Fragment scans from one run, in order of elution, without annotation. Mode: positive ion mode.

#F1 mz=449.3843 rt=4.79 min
225.1947 (100%)
337.0240 (86%)
152.0571 (32%)
393.0853 (21%)
128.0653 (14%)
153.0446 (14%)
353.0894 (13%)
106.0600 (12%)
304.2267 (12%)
175.0171 (11%)

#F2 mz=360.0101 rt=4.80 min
162.1261 (100%)
295.0764 (19%)
323.1335 (18%)
117.0686 (17%)
247.0930 (17%)
277.0906 (16%)
357.2919 (16%)
157.0153 (15%)
222.1504 (15%)
200.1435 (15%)

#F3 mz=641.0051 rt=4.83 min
602.0242 (100%)
133.0874 (61%)
177.1124 (59%)
124.0794 (28%)
167.0916 (20%)
276.1540 (18%)
132.0465 (17%)
363.6762 (17%)
323.8401 (16%)
589.7480 (16%)

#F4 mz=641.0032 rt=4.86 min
133.0844 (100%)
602.0229 (69%)
221.1385 (56%)
124.0797 (55%)
132.0480 (48%)
177.1130 (38%)
117.0952 (24%)
639.2872 (23%)
641.0015 (23%)
620.5217 (21%)

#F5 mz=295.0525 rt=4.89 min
144.0413 (100%)
196.0051 (57%)
152.0083 (56%)
177.9925 (47%)
150.0002 (25%)
178.9969 (22%)
109.1041 (18%)
131.0837 (16%)
293.1663 (15%)
115.0537 (14%)

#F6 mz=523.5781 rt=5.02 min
409.1619 (100%)
483.0938 (92%)
185.0174 (81%)
126.9737 (75%)
105.0675 (75%)
394.1559 (69%)
219.0342 (66%)
476.2795 (65%)
243.1123 (61%)
443.1653 (60%)

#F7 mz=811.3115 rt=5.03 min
425.1333 (100%)
409.1552 (46%)
426.1345 (21%)
427.1490 (11%)
590.6930 (10%)
535.7285 (8%)
321.0734 (8%)
773.1063 (7%)
410.1680 (7%)
425.2098 (7%)

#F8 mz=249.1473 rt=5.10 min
149.0586 (100%)
105.0681 (54%)
150.0616 (28%)
105.1410 (13%)
157.0615 (11%)
150.0314 (9%)
103.0519 (9%)
183.1019 (9%)
231.1260 (9%)
110.0802 (9%)

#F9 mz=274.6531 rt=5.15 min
106.0648 (100%)
132.0428 (46%)
107.0709 (33%)
225.1031 (30%)
252.0888 (15%)
214.9217 (14%)
260.0470 (14%)
219.1218 (14%)
272.2333 (14%)
194.0769 (13%)

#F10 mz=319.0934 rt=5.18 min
148.0201 (100%)
182.0089 (70%)
210.0052 (20%)
218.0617 (18%)
291.0946 (15%)
184.0075 (12%)
149.0251 (10%)
190.0648 (9%)
109.1073 (9%)
122.0669 (9%)

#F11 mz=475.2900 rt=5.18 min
129.0521 (100%)
111.0433 (93%)
211.1313 (35%)
101.0554 (28%)
101.0705 (19%)
229.1446 (17%)
141.0973 (17%)
101.0362 (14%)
147.0607 (12%)
272.0787 (11%)

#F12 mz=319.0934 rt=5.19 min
182.0096 (100%)
148.0221 (80%)
210.0004 (44%)
291.0941 (16%)
292.1006 (16%)
156.0877 (16%)
130.1253 (14%)
183.0163 (14%)
184.0052 (13%)
209.0146 (13%)

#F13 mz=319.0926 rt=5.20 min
148.0196 (100%)
182.0075 (47%)
210.0056 (31%)
219.9879 (17%)
291.1051 (15%)
149.0225 (15%)
157.1097 (9%)
122.0611 (8%)
150.0349 (8%)
227.2159 (8%)

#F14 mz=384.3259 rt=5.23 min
384.3288 (100%)
131.0874 (61%)
349.2126 (32%)
95.0479 (29%)
95.0853 (24%)
120.0505 (23%)
236.0914 (23%)
215.1510 (22%)
382.1976 (20%)
155.0845 (20%)

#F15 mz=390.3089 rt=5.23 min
291.2079 (100%)
164.1032 (19%)
127.0444 (18%)
192.1023 (11%)
210.1312 (11%)
319.0007 (10%)
292.2050 (9%)
209.1217 (9%)
249.9624 (9%)
127.0187 (8%)

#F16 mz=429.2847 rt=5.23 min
429.2791 (100%)
136.0631 (20%)
255.1546 (16%)
221.1303 (15%)
221.9410 (14%)
156.1300 (14%)
195.0790 (14%)
261.0177 (14%)
97.9966 (14%)
341.9800 (14%)

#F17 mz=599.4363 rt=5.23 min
194.0059 (100%)
291.1257 (26%)
291.0933 (25%)
327.1995 (21%)
504.2828 (20%)
406.0798 (20%)
165.9837 (20%)
388.2276 (19%)
124.1236 (18%)
264.0611 (18%)

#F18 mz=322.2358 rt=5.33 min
176.1053 (100%)
232.1695 (96%)
217.1472 (44%)
202.1198 (34%)
148.1091 (33%)
233.1800 (22%)
134.0922 (11%)
150.1305 (11%)
159.2042 (10%)
218.2066 (9%)

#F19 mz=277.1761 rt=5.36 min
219.0964 (100%)
163.0329 (69%)
177.0472 (43%)
277.1742 (37%)
168.9981 (12%)
167.9907 (9%)
201.0835 (9%)
145.0593 (9%)
251.1415 (9%)
184.2149 (8%)

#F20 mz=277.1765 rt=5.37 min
277.1760 (100%)
163.0285 (86%)
219.0961 (84%)
177.0480 (82%)
184.2070 (32%)
167.9938 (27%)
220.0951 (19%)
245.0981 (18%)
150.0234 (18%)
151.0311 (17%)

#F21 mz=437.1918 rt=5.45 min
437.1929 (100%)
154.0751 (8%)
200.1459 (8%)
248.1183 (7%)
197.0559 (7%)
393.1960 (7%)
146.0762 (6%)
314.1208 (6%)
237.0822 (6%)
123.1171 (6%)

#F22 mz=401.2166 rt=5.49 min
173.0794 (100%)
155.0696 (89%)
111.0420 (49%)
401.2167 (29%)
173.1308 (14%)
147.0853 (13%)
129.0540 (13%)
273.1670 (12%)
169.0648 (12%)
255.1560 (11%)

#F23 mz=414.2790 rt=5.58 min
237.1267 (100%)
315.1729 (28%)
238.1288 (16%)
316.1756 (6%)
159.0825 (3%)

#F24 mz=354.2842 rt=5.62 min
103.0741 (100%)
163.1341 (16%)
107.0680 (11%)
119.0668 (9%)
104.0789 (9%)
101.0950 (7%)
103.1142 (7%)
121.0619 (5%)
181.0418 (4%)
107.0012 (4%)

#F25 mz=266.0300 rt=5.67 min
224.0183 (100%)
167.9921 (78%)
166.9843 (61%)
225.0218 (29%)
148.0200 (16%)
180.9968 (14%)
162.0356 (11%)
182.0065 (10%)
169.9890 (9%)
168.9936 (7%)

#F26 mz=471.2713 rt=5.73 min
353.2465 (100%)
471.2688 (93%)
299.2575 (46%)
354.2506 (32%)
300.2634 (20%)
203.1432 (15%)
372.1671 (14%)
155.0095 (13%)
240.2636 (13%)
355.2513 (9%)

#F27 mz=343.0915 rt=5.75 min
261.0141 (100%)
165.9780 (15%)
262.0183 (14%)
263.0092 (9%)
200.0452 (9%)
125.9983 (8%)
102.0957 (6%)
228.0350 (6%)
281.0322 (6%)
233.9990 (5%)

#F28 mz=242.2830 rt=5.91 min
242.2808 (100%)
105.0629 (9%)
227.1412 (8%)
155.0687 (8%)
147.0075 (8%)
208.1270 (6%)
228.0549 (6%)
180.0412 (5%)
120.0843 (5%)
172.1008 (4%)

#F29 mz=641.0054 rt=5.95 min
639.3218 (100%)
602.0311 (69%)
639.0765 (28%)
391.1433 (26%)
332.7287 (25%)
168.0688 (24%)
195.1388 (22%)
187.0643 (22%)
443.7210 (21%)
428.2335 (21%)

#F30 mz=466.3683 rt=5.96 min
367.2651 (100%)
368.2655 (40%)
191.1390 (13%)
199.1483 (8%)
351.2235 (6%)
124.1087 (5%)
199.0889 (4%)
353.2586 (4%)
410.3638 (4%)
156.0908 (4%)

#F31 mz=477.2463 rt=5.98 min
477.2432 (100%)
397.1845 (18%)
398.1875 (9%)
299.1561 (5%)
199.1346 (4%)
233.1295 (4%)
141.0675 (4%)
121.0887 (3%)
219.1133 (3%)
459.2777 (3%)

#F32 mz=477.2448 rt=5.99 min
477.2456 (100%)
397.1813 (28%)
234.1124 (4%)
167.9894 (3%)
398.1843 (3%)
332.1829 (3%)
191.0848 (3%)
235.0886 (3%)
155.0862 (2%)
173.1346 (2%)

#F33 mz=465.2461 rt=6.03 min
465.2473 (100%)
367.2620 (23%)
191.1390 (4%)
368.2617 (3%)
132.0826 (2%)
117.0870 (2%)
369.2691 (2%)
333.1522 (2%)
248.1978 (2%)
264.2090 (2%)

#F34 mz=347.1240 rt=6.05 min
219.1760 (100%)
167.9955 (59%)
178.1060 (15%)
345.2135 (14%)
208.0826 (12%)
209.0786 (12%)
161.0691 (11%)
98.0188 (11%)
278.1536 (11%)
155.0859 (10%)

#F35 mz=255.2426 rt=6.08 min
130.1577 (100%)
131.1592 (27%)
107.0840 (14%)
255.2442 (9%)
179.0887 (9%)
165.0693 (8%)
159.1260 (8%)
176.0848 (8%)
141.0727 (8%)
154.0865 (7%)

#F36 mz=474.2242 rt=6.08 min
307.2330 (100%)
375.1273 (72%)
208.1337 (70%)
276.0132 (64%)
225.1595 (42%)
126.0506 (35%)
277.0204 (22%)
207.1447 (21%)
98.0614 (19%)
126.0906 (19%)

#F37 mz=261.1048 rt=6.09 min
151.0334 (100%)
179.0257 (85%)
152.0348 (16%)
180.0277 (12%)
153.0252 (7%)
224.0011 (5%)
124.0190 (5%)
148.0806 (5%)
152.0613 (5%)
161.0161 (4%)

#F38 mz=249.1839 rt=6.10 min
193.1221 (100%)
137.0585 (30%)
249.1836 (29%)
194.1232 (12%)
146.0725 (10%)
177.0935 (8%)
133.0701 (8%)
175.0498 (8%)
131.0528 (7%)
195.1288 (7%)

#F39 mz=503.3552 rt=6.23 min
503.3541 (100%)
174.9344 (13%)
168.9961 (11%)
479.0163 (10%)
139.0755 (10%)
146.9784 (9%)
263.0985 (8%)
167.9930 (8%)
303.1137 (8%)
257.0628 (8%)

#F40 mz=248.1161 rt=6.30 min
203.0177 (100%)
185.0131 (84%)
221.0339 (52%)
168.0010 (40%)
186.0214 (40%)
166.9922 (38%)
167.0104 (28%)
187.0241 (26%)
137.0571 (25%)
161.0353 (25%)

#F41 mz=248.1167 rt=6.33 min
167.0001 (100%)
185.0134 (94%)
203.0232 (68%)
221.0310 (37%)
141.0183 (36%)
123.0118 (34%)
186.0218 (21%)
229.1557 (18%)
124.0791 (17%)
157.0132 (16%)

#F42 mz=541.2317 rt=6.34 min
541.2277 (100%)
495.2267 (51%)
285.1035 (50%)
303.1059 (35%)
480.2632 (28%)
496.2209 (28%)
479.2614 (23%)
167.9947 (22%)
267.0946 (20%)
413.1446 (18%)

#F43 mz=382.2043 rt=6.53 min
155.0136 (100%)
151.0337 (27%)
303.1219 (18%)
101.0633 (18%)
167.0977 (17%)
339.2189 (16%)
156.0616 (15%)
319.1736 (15%)
218.1050 (13%)
157.0616 (13%)

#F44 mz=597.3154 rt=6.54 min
132.0440 (100%)
211.1319 (58%)
595.3798 (55%)
229.1391 (40%)
147.0634 (31%)
269.0913 (29%)
129.0539 (25%)
111.0435 (24%)
150.0549 (17%)
319.2221 (13%)

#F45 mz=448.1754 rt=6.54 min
404.1851 (100%)
405.1902 (28%)
448.1714 (11%)
232.0465 (9%)
247.2119 (7%)
406.1759 (5%)
179.0127 (5%)
181.0336 (4%)
268.0493 (4%)
312.0444 (4%)

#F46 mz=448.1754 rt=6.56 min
404.1858 (100%)
448.1745 (28%)
405.1844 (19%)
232.0381 (8%)
406.1848 (7%)
179.0112 (6%)

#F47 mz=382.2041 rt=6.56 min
191.1420 (100%)
155.0154 (36%)
192.1457 (11%)
119.0553 (8%)
184.0380 (6%)
175.1097 (5%)
341.1161 (4%)
210.0568 (4%)
228.0696 (4%)
191.0992 (4%)

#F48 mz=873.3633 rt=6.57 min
448.1760 (100%)
404.1855 (73%)
449.1789 (25%)
405.1892 (17%)
450.1756 (7%)
406.1874 (4%)

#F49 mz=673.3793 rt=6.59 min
173.0791 (100%)
155.0687 (65%)
673.3730 (62%)
255.1589 (42%)
129.0533 (41%)
217.1061 (40%)
401.2155 (29%)
445.2432 (27%)
111.0432 (27%)
211.1308 (25%)

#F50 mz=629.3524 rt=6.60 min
173.0807 (100%)
155.0709 (68%)
401.2203 (40%)
629.3483 (34%)
129.0543 (34%)
211.1319 (29%)
255.1586 (25%)
256.1608 (24%)
147.0745 (16%)
229.1385 (14%)

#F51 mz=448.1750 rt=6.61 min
448.1747 (100%)
404.1865 (41%)
405.1889 (11%)
406.1904 (4%)
232.0385 (2%)
179.0103 (2%)
211.1002 (2%)
250.1811 (2%)
213.1262 (2%)
220.1122 (1%)

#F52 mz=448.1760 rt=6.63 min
448.1739 (100%)
404.1860 (64%)
405.1864 (13%)
232.0401 (5%)
406.1915 (4%)
163.0153 (2%)
155.0132 (2%)

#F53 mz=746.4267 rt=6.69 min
448.1763 (100%)
449.1787 (20%)
404.1869 (14%)
450.1783 (6%)
321.2383 (5%)
405.1914 (3%)

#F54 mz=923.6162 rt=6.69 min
323.1972 (100%)
341.2086 (80%)
324.2012 (31%)
342.2072 (11%)
922.0054 (9%)
343.2166 (7%)
450.1762 (7%)
107.0815 (7%)
463.2743 (7%)
310.7789 (7%)

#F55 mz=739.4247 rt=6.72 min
739.4224 (100%)
448.1773 (16%)
449.1796 (7%)
404.1928 (3%)
283.2588 (2%)
448.1348 (2%)
678.3418 (2%)
245.0823 (2%)
590.8464 (1%)
315.1541 (1%)

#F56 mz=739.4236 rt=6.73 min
739.4206 (100%)
448.1783 (39%)
449.1795 (12%)
283.2619 (6%)
315.1583 (6%)
450.1754 (4%)
404.1864 (4%)
177.1101 (4%)
272.0631 (3%)
284.2641 (3%)

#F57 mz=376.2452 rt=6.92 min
376.2424 (100%)
163.0286 (44%)
316.2195 (26%)
151.0321 (22%)
233.1085 (21%)
204.0973 (16%)
205.0988 (15%)
149.0084 (14%)
233.0599 (13%)
99.0420 (13%)

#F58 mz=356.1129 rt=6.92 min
356.1116 (100%)
300.0576 (47%)
175.1139 (32%)
133.0993 (23%)
147.0781 (22%)
105.0710 (21%)
288.1431 (20%)
189.1268 (15%)
191.1419 (15%)
189.1535 (14%)

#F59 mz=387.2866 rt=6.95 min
387.2830 (100%)
369.2747 (18%)
197.0736 (14%)
341.1745 (12%)
223.2133 (12%)
272.0259 (11%)
324.3304 (11%)
211.0632 (11%)
157.1153 (11%)
226.1204 (10%)

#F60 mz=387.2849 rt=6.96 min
387.2857 (100%)
105.0343 (23%)
191.1486 (22%)
198.1218 (16%)
385.2100 (15%)
95.0830 (14%)
188.0932 (13%)
373.2925 (13%)
111.1135 (11%)
167.9975 (11%)

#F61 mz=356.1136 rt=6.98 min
356.1158 (100%)
147.0821 (29%)
133.0651 (28%)
167.9898 (25%)
175.1071 (25%)
189.1274 (20%)
104.0943 (19%)
156.1396 (16%)
266.0609 (14%)
127.0754 (14%)

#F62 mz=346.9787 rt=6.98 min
179.9929 (100%)
136.0219 (15%)
180.9971 (11%)
181.9884 (7%)
138.0160 (4%)
105.0718 (3%)

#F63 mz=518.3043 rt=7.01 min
414.2441 (100%)
105.0692 (62%)
310.1776 (61%)
188.1405 (59%)
415.2515 (40%)
228.0995 (34%)
287.1454 (32%)
209.0971 (27%)
518.3099 (24%)
499.3260 (22%)

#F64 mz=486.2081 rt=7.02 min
319.2256 (100%)
167.0852 (73%)
191.1053 (63%)
167.9932 (61%)
191.1485 (53%)
380.0794 (50%)
486.2135 (50%)
105.0651 (48%)
276.0097 (44%)
107.0817 (43%)

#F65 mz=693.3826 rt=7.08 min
693.3853 (100%)
523.4709 (7%)
691.4519 (4%)
177.1115 (3%)
297.2757 (2%)
166.0908 (2%)
515.2991 (2%)
659.3663 (2%)
109.0994 (2%)
690.3827 (2%)

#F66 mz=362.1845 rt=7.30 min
362.1862 (100%)
360.3660 (40%)
257.1181 (26%)
248.1139 (23%)
302.1937 (22%)
131.0483 (18%)
233.1567 (17%)
312.1395 (16%)
258.1228 (15%)
227.1750 (14%)

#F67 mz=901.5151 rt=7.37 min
255.1590 (100%)
401.2185 (90%)
901.5083 (87%)
211.1339 (68%)
229.1402 (68%)
155.0702 (66%)
129.0532 (64%)
173.0810 (51%)
445.2462 (46%)
217.1060 (39%)

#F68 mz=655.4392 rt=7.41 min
655.4368 (100%)
105.0702 (24%)
548.2888 (10%)
350.1891 (10%)
132.0421 (9%)
330.1498 (9%)
147.0768 (8%)
549.2947 (6%)
283.2656 (5%)
466.2085 (4%)

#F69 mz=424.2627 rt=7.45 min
105.0687 (100%)
251.1415 (39%)
106.0725 (14%)
223.1098 (12%)
252.1428 (7%)
145.0629 (4%)
123.1141 (4%)
301.1526 (4%)
225.1187 (4%)
147.0779 (4%)

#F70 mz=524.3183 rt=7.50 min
184.0783 (100%)
191.1426 (16%)
185.0843 (9%)
101.9985 (8%)
524.3218 (8%)
283.2631 (5%)
186.0730 (4%)

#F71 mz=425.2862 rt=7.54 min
425.2860 (100%)
382.3064 (18%)
383.3130 (5%)
105.0678 (5%)
234.0138 (2%)
219.0041 (2%)
316.0872 (2%)
422.3785 (2%)
197.0858 (2%)
103.0591 (2%)

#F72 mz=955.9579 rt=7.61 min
637.3035 (100%)
638.3093 (37%)
581.2406 (24%)
582.2472 (13%)
639.3072 (7%)
659.2834 (6%)
952.5973 (4%)
951.6449 (4%)
583.2393 (3%)
952.6646 (3%)

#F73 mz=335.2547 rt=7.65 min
335.2540 (100%)
167.9921 (72%)
333.2735 (32%)
224.1204 (26%)
133.1044 (24%)
137.1361 (23%)
277.2094 (23%)
173.1271 (19%)
181.1276 (18%)
131.0492 (17%)

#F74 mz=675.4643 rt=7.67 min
675.4691 (100%)
581.2412 (9%)
311.2933 (5%)
637.3120 (4%)
525.1786 (4%)
191.1445 (3%)
616.3867 (2%)
393.0841 (2%)
283.2590 (2%)
673.3814 (2%)

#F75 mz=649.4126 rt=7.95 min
649.4099 (100%)
311.2935 (22%)
312.2999 (13%)
647.4156 (7%)
646.4674 (6%)
337.2123 (5%)
311.2601 (5%)
615.3503 (5%)
108.0856 (5%)
646.4177 (4%)

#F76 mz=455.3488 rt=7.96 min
455.3510 (100%)
437.3424 (25%)
438.3347 (18%)
173.1213 (16%)
149.0923 (16%)
452.4251 (13%)
177.1520 (13%)
246.2256 (11%)
383.3276 (11%)
297.2250 (11%)

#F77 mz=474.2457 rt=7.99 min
191.1434 (100%)
474.2450 (70%)
173.1270 (50%)
418.1805 (31%)
152.0144 (19%)
268.0810 (18%)
119.0848 (14%)
192.1430 (12%)
131.0897 (11%)
167.0872 (10%)

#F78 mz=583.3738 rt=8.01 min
583.3759 (100%)
368.3529 (30%)
311.2997 (22%)
312.2991 (10%)
369.3596 (10%)
481.2373 (9%)
277.0665 (7%)
381.2626 (5%)
566.4583 (5%)
166.0843 (5%)

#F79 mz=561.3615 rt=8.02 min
561.3566 (100%)
311.2944 (17%)
173.1318 (10%)
559.3848 (6%)
375.0499 (5%)
377.3073 (5%)
104.0548 (4%)
312.2906 (4%)
143.0851 (4%)
559.4222 (4%)

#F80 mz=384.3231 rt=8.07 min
384.3208 (100%)
149.1339 (34%)
105.0752 (28%)
221.1246 (22%)
260.0141 (21%)
159.1225 (19%)
260.1293 (17%)
135.1186 (17%)
101.0509 (16%)
211.1867 (15%)

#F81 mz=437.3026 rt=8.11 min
437.3024 (100%)
167.9940 (11%)
269.2121 (4%)
155.0516 (4%)
391.3048 (4%)
150.0255 (4%)
266.2489 (3%)
223.1390 (3%)
162.1284 (3%)
169.0338 (3%)

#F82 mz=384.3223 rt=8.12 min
384.3259 (100%)
167.9974 (29%)
260.0123 (22%)
105.0648 (21%)
219.1537 (20%)
163.1084 (19%)
304.2553 (18%)
220.1798 (17%)
257.2278 (16%)
143.0837 (16%)

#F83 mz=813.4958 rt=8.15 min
184.0719 (100%)
813.5001 (81%)
641.3549 (73%)
311.2968 (47%)
111.0408 (30%)
211.1303 (28%)
129.0538 (24%)
229.1486 (19%)
185.0840 (16%)
127.1510 (15%)

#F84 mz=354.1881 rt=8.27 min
354.1880 (100%)
228.0478 (33%)
118.0737 (6%)
150.0668 (6%)
268.0780 (6%)
269.0873 (6%)
131.0837 (5%)
132.0905 (4%)
229.0508 (4%)
199.9664 (3%)

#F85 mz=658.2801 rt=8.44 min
343.2044 (100%)
658.2806 (20%)
344.2071 (18%)
265.1569 (11%)
356.1115 (8%)
329.1534 (6%)
547.3312 (5%)
491.2855 (4%)
417.2699 (3%)
345.2151 (3%)

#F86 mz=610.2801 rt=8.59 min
295.2040 (100%)
296.2076 (24%)
610.2836 (16%)
281.1536 (12%)
356.1093 (10%)
189.1272 (9%)
217.1588 (7%)
486.2984 (7%)
282.1593 (6%)
217.1204 (6%)

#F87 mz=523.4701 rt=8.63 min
167.9923 (100%)
109.0996 (51%)
169.9904 (36%)
169.0009 (26%)
521.4874 (22%)
137.1380 (20%)
193.1008 (20%)
432.3053 (15%)
251.0393 (14%)
392.2914 (13%)

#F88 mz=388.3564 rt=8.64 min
105.0669 (100%)
149.0210 (47%)
106.0709 (44%)
307.2862 (33%)
386.3479 (30%)
167.9930 (30%)
341.2032 (26%)
103.0575 (26%)
308.2934 (24%)
194.2011 (24%)

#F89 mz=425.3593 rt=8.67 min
425.3565 (100%)
316.0789 (14%)
191.1416 (7%)
372.1440 (5%)
127.1115 (3%)
149.0953 (3%)
153.8561 (3%)
167.9866 (3%)
205.1579 (3%)
133.1041 (3%)

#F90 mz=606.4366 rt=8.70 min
322.1646 (100%)
304.1525 (26%)
434.2897 (24%)
276.1596 (23%)
323.1643 (20%)
192.0641 (12%)
435.2938 (12%)
305.1601 (10%)
546.4126 (7%)
388.2843 (7%)

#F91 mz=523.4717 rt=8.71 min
523.4641 (100%)
109.1105 (83%)
135.1156 (71%)
159.1155 (67%)
95.1184 (63%)
284.1172 (57%)
111.1215 (56%)
167.9926 (54%)
507.4508 (53%)
123.1162 (46%)

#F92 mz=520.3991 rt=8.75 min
250.1443 (100%)
520.4037 (44%)
191.1066 (22%)
296.1500 (18%)
278.1416 (16%)
167.9949 (15%)
190.1234 (14%)
232.1356 (13%)
251.1473 (13%)
408.2805 (12%)

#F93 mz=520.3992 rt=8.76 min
250.1427 (100%)
520.4016 (64%)
191.1052 (33%)
278.1355 (30%)
190.1235 (26%)
408.2766 (18%)
251.1473 (16%)
296.1468 (15%)
232.1320 (12%)
208.1327 (11%)

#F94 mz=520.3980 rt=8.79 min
250.1435 (100%)
520.3987 (25%)
278.1389 (23%)
191.1060 (22%)
296.1485 (21%)
251.1464 (16%)
190.1217 (11%)
232.1321 (11%)
209.1180 (9%)
149.0965 (9%)

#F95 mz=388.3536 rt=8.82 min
304.1736 (100%)
386.2500 (56%)
388.3504 (21%)
305.1747 (17%)
306.1733 (15%)

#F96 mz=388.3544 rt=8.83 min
304.1728 (100%)
386.2516 (79%)
305.1740 (36%)
388.3509 (13%)
306.1719 (8%)
105.0354 (4%)
386.3429 (3%)
169.0286 (3%)
167.9893 (3%)
271.2372 (3%)

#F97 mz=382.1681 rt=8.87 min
199.9649 (100%)
165.9776 (21%)
166.9839 (18%)
201.9619 (12%)
200.9662 (10%)

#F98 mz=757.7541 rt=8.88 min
392.3882 (100%)
366.3710 (94%)
393.3900 (25%)
367.3762 (20%)
284.2927 (14%)
368.3799 (4%)
394.3977 (3%)
184.0700 (3%)

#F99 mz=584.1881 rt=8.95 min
163.0310 (100%)
417.2022 (85%)
245.1089 (39%)
418.2049 (36%)
335.1210 (35%)
282.1868 (27%)
185.0980 (19%)
558.0179 (13%)
164.0329 (13%)
283.1859 (11%)

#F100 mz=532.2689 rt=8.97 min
532.2741 (100%)
316.0802 (51%)
239.1434 (46%)
476.2038 (35%)
167.9955 (31%)
197.0940 (27%)
123.1150 (19%)
240.1462 (19%)
195.1259 (18%)
529.3742 (16%)

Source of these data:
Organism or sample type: Trachymyrmex septentrionalis fungus garden (with Leucoagaricus fungus)
Instrument: maXis
Run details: method: UPLC C18 reversed phase, maXis Q-TOF, ESI positive; extract: dichloromethane-methanol 2:1; setting: North Carolina (colony collection site); material: fungus garden; health: healthy; latitude and longitude as deposited: 34.92 N, 79.35 W
Title: Fungus-growing T. septentrionalis Gardens Extracts LC-MS/MS
Keywords: Trachymyrmex septentrionalis
Repository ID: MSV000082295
